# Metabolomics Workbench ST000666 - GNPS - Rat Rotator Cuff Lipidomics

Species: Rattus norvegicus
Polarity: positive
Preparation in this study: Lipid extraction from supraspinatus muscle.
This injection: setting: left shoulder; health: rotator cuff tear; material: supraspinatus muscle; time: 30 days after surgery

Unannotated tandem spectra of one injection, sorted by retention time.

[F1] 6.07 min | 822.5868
m/z (Th) | Int.
822.5931 | 100
795.5736 | 51
184.0731 | 19
802.5627 | 16
744.5573 | 13
386.2780 | 9
387.2813 | 7
385.2748 | 6
603.5391 | 4
647.5024 | 4

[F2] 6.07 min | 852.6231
m/z (Th) | Int.
822.5911 | 100
795.5742 | 17
653.5507 | 15
794.5742 | 15
184.0728 | 12
386.2791 | 7
387.2825 | 5
667.5584 | 5
385.2729 | 5
744.5535 | 4

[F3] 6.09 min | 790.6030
m/z (Th) | Int.
649.5200 | 100
732.5565 | 16
771.5750 | 9
184.0735 | 6

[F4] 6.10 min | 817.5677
m/z (Th) | Int.
814.5738 | 100
629.5499 | 60
673.5244 | 15
184.0730 | 12
806.5767 | 6

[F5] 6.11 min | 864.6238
m/z (Th) | Int.
806.5723 | 100
184.0737 | 13
864.6267 | 13

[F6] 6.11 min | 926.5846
m/z (Th) | Int.
806.5728 | 100
732.5573 | 21
184.0735 | 18
864.6270 | 8
926.5887 | 6

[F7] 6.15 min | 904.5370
m/z (Th) | Int.
828.5521 | 100
769.4810 | 20
645.4854 | 19
820.5874 | 14
904.5456 | 6
623.5041 | 3

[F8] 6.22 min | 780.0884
m/z (Th) | Int.
184.0739 | 100
759.5743 | 41
185.0762 | 26
758.5714 | 3

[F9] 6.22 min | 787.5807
m/z (Th) | Int.
787.5867 | 100
759.5748 | 32
184.0728 | 28
780.5506 | 11
185.0764 | 11
782.5716 | 9
758.5719 | 9
186.0778 | 9
783.5677 | 7
784.5820 | 5

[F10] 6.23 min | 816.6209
m/z (Th) | Int.
758.5715 | 100
816.6209 | 20
184.0729 | 18
787.5861 | 10

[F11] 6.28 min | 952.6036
m/z (Th) | Int.
758.5715 | 100
772.5287 | 37
952.6006 | 24
184.0741 | 12
385.2758 | 10
388.2637 | 5
631.5113 | 4

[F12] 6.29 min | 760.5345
m/z (Th) | Int.
184.0747 | 100
185.0774 | 45
186.0793 | 21
758.1767 | 10
734.5637 | 5
623.5093 | 3

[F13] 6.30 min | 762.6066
m/z (Th) | Int.
184.0749 | 100
185.0779 | 41
186.0789 | 37
187.0826 | 7
760.1727 | 3

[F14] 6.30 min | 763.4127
m/z (Th) | Int.
761.5820 | 100
184.0742 | 39
186.0792 | 20
185.0769 | 19
187.0834 | 5
621.4898 | 5

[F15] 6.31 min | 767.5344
m/z (Th) | Int.
623.5059 | 100
764.5272 | 28
767.5425 | 13
626.5179 | 8
579.5379 | 6

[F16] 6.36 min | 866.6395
m/z (Th) | Int.
808.5869 | 100
820.5884 | 77
184.0729 | 27
866.6301 | 22
811.5981 | 10
681.5814 | 4

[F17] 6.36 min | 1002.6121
m/z (Th) | Int.
808.5880 | 100
820.5892 | 15
184.0729 | 12
866.6379 | 10
1002.6186 | 7

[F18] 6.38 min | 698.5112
m/z (Th) | Int.
599.5049 | 100
692.5640 | 96
577.5223 | 55
184.0738 | 31
698.5068 | 18
313.2740 | 12
335.2565 | 6
557.4974 | 4

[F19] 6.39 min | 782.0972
m/z (Th) | Int.
748.5733 | 100
184.0746 | 53
361.2762 | 14
599.5031 | 12
607.5067 | 10
388.2643 | 7
359.2607 | 7
185.0771 | 4
390.2797 | 4
748.4975 | 4

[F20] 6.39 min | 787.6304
m/z (Th) | Int.
184.0746 | 100
782.5739 | 39
185.0777 | 37
186.0790 | 26
748.5659 | 18
785.1090 | 7

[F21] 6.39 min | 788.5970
m/z (Th) | Int.
788.6014 | 100
184.0744 | 32
185.0771 | 14
186.0786 | 11
786.5925 | 5
647.5089 | 2
187.0816 | 2
603.5363 | 2

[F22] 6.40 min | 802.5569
m/z (Th) | Int.
184.0744 | 100
790.5786 | 46
649.5195 | 34
605.5483 | 15
550.3317 | 9
480.3476 | 5

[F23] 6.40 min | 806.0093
m/z (Th) | Int.
184.0741 | 100
790.5748 | 78
649.5238 | 66
605.5560 | 28
747.5790 | 27
550.3287 | 19
802.5982 | 9
480.3412 | 8
617.5549 | 6
802.5554 | 6

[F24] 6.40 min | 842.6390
m/z (Th) | Int.
784.5883 | 100
655.5695 | 29
842.6397 | 19
184.0742 | 16
840.5773 | 15
782.5704 | 9
657.5721 | 6

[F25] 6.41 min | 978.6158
m/z (Th) | Int.
784.5881 | 100
184.0741 | 14
978.6176 | 13
842.6381 | 5
655.5680 | 5
657.5733 | 3

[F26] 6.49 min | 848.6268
m/z (Th) | Int.
812.6069 | 100
790.5753 | 56
184.0727 | 21
848.6143 | 13
772.5829 | 5
811.6012 | 4

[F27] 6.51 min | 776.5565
m/z (Th) | Int.
601.5211 | 100
742.5405 | 16
776.5615 | 11
184.0734 | 4

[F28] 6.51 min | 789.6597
m/z (Th) | Int.
637.5193 | 100
778.5392 | 59
731.6088 | 51
601.5187 | 19
184.0731 | 15
730.4929 | 7
789.6599 | 4
776.5649 | 3

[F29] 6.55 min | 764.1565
m/z (Th) | Int.
753.5903 | 100
613.5149 | 91
754.5371 | 84
754.5863 | 84
385.2740 | 65
694.5178 | 36
695.5225 | 23
571.5239 | 18
364.2601 | 18
754.6312 | 13

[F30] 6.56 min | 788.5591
m/z (Th) | Int.
788.5649 | 100
729.4832 | 13
753.5896 | 11
754.5876 | 11
613.5232 | 9
754.5385 | 8
184.0721 | 6
385.2727 | 5
694.5132 | 4
695.5178 | 3
